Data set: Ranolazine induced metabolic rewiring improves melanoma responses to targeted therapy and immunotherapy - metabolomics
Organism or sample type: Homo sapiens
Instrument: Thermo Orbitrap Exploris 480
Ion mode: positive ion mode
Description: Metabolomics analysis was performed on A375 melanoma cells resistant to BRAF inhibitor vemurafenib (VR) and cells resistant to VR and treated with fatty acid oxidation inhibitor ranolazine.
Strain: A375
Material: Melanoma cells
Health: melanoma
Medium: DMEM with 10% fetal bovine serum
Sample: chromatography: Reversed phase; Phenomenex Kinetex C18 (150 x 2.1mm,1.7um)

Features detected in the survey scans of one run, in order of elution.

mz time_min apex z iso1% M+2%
150.128 3.79 1.9e5 - - -
122.097 3.79 1.6e5 - - -
298.274 3.79 1.4e5 - - -
342.264 3.79 1.4e5 - - -
280.263 3.79 1.1e5 - - -
798.542 3.79 1.1e5 - - -
121.966 3.79 8.3e5 - - -
103.955 3.79 6.9e5 - - -
304.894 3.79 6.5e5 - - -
230.140 3.79 6.4e5 - - -
105.954 3.79 3.9e5 - - -
248.148 3.79 1.0e6 - - -
143.958 3.79 5.8e5 - - -
264.132 3.80 8.2e5 - - -
492.721 3.80 8.0e5 2 55 -
386.732 3.80 7.5e5 2 37 -
333.931 3.80 6.5e5 - - -
412.242 3.80 6.4e5 - - -
405.824 3.80 6.2e5 - - -
415.132 3.80 5.6e5 - - -
504.722 3.80 5.5e5 - - -
538.723 3.80 5.4e5 - - -
173.985 3.80 4.8e5 - - -
403.743 3.80 4.4e5 2 62 -
374.105 3.80 4.3e5 - - -
219.033 3.80 4.2e5 - - -
357.823 3.80 4.2e5 - - -
491.209 3.80 4.0e5 - - -
398.766 3.80 4.0e5 - - -
331.914 3.80 3.6e5 - - -
115.979 3.80 2.2e5 - - -
161.995 3.80 1.2e6 - - -
169.977 3.80 1.2e6 - - -
288.889 3.80 1.0e6 - - -
87.004 3.80 1.0e6 - - -
392.732 3.80 1.0e6 2 60 -
505.749 3.80 9.8e5 - - -
107.020 3.80 9.4e5 - - -
464.723 3.80 8.6e5 - - -
449.726 3.80 8.6e5 2 76 -
